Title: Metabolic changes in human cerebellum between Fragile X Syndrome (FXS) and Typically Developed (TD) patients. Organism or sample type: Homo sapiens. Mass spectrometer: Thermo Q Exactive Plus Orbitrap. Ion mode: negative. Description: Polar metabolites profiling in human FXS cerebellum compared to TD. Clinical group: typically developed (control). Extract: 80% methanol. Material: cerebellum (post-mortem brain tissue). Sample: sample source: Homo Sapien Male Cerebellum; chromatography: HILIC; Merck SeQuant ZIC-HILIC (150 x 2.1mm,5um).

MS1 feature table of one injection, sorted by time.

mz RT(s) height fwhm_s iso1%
240.089 245 2.2e4 4 -
227.105 245 2.2e4 3 -
229.084 245 2.1e4 4 -
95.024 247 5.4e4 18 -
137.891 247 2.3e4 16 -
152.071 247 2.1e4 18 -
187.108 248 1.1e5 31 -
200.173 248 2.3e4 81 -
122.024 250 2.9e4 60 -
199.097 250 2.4e4 54 -
157.086 251 1.0e5 64 -
146.071 251 6.4e4 10 -
225.089 251 4.3e4 4 -
201.077 251 4.2e4 12 -
183.067 251 4.1e4 9 -
228.089 251 3.7e4 6 -
108.055 251 2.8e4 9 -
116.923 251 2.4e4 10 -
252.100 251 2.2e4 6 -
222.077 251 2.1e4 6 -
92.024 253 1.3e5 16 -
122.035 253 1.1e5 7 -
124.050 253 9.5e4 16 -
138.066 253 9.1e4 6 -
107.024 253 9.0e4 13 -
177.077 253 8.2e4 13 -
111.055 253 7.3e4 10 -
125.034 253 6.9e4 12 -
114.018 253 5.6e4 28 -
97.039 253 5.3e4 15 -
134.071 253 4.9e4 6 -
709.018 253 4.4e4 10 -
168.066 253 4.2e4 19 -
108.019 253 4.1e4 16 -
151.050 253 4.1e4 20 -
152.045 253 3.7e4 7 -
200.093 253 3.5e4 7 -
108.038 253 3.1e4 4 -
116.024 253 3.1e4 7 -
234.839 254 5.5e4 144 -
249.063 256 8.0e4 11 -
183.138 256 2.4e4 51 -
101.060 257 1.5e5 25 -
207.139 257 2.9e4 60 -
255.099 259 1.1e5 16 -
132.011 259 1.0e5 6 -
87.007 259 1.0e5 19 -
91.021 260 2.0e5 13 -
217.119 260 1.1e5 26 -
207.077 260 4.1e4 16 -
101.060 261 1.4e5 25 -
132.011 263 1.6e5 9 -
160.061 263 1.0e5 16 -
138.909 263 5.3e4 110 -
227.049 263 3.8e4 11 -
170.081 263 2.6e4 31 -
221.093 263 2.4e4 10 -
317.045 263 2.2e4 19 -
133.051 264 6.6e4 16 -
213.089 264 4.1e4 6 -
110.975 264 3.5e4 19 -
160.051 264 2.8e4 7 -
115.050 264 2.6e4 9 -
184.062 264 2.5e4 12 -
145.051 266 1.8e5 10 -
131.035 266 9.9e4 7 -
130.040 266 9.4e4 7 -
708.684 266 9.3e4 31 -
136.051 266 9.0e4 19 -
118.040 266 7.9e4 7 -
186.078 266 7.5e4 18 -
147.067 266 6.1e4 9 -
175.062 266 6.0e4 18 -
177.077 266 4.0e4 20 -
195.033 266 3.5e4 16 -
210.078 266 3.5e4 10 -
149.046 266 2.9e4 7 -
214.073 266 2.9e4 4 -
258.146 266 2.8e4 22 -
119.024 266 2.7e4 7 -
183.067 266 2.6e4 6 -
96.055 266 2.4e4 10 -
116.923 266 2.2e4 7 -
718.028 267 6.4e4 25 -
162.066 267 5.6e4 18 -
206.046 267 5.2e4 149 -
718.363 267 3.7e4 31 -
155.070 267 2.4e4 38 -
152.046 267 2.4e4 16 -
288.930 268 2.7e4 16 -
91.021 269 2.2e5 12 -
90.922 269 1.1e5 70 -
708.350 269 9.8e4 26 -
709.019 269 7.0e4 23 -
134.046 269 6.1e4 12 -
144.056 269 3.2e4 18 -
316.034 269 3.0e4 18 -
111.044 269 2.4e4 23 -
108.055 269 2.1e4 10 -
103.998 270 9.5e4 446 -
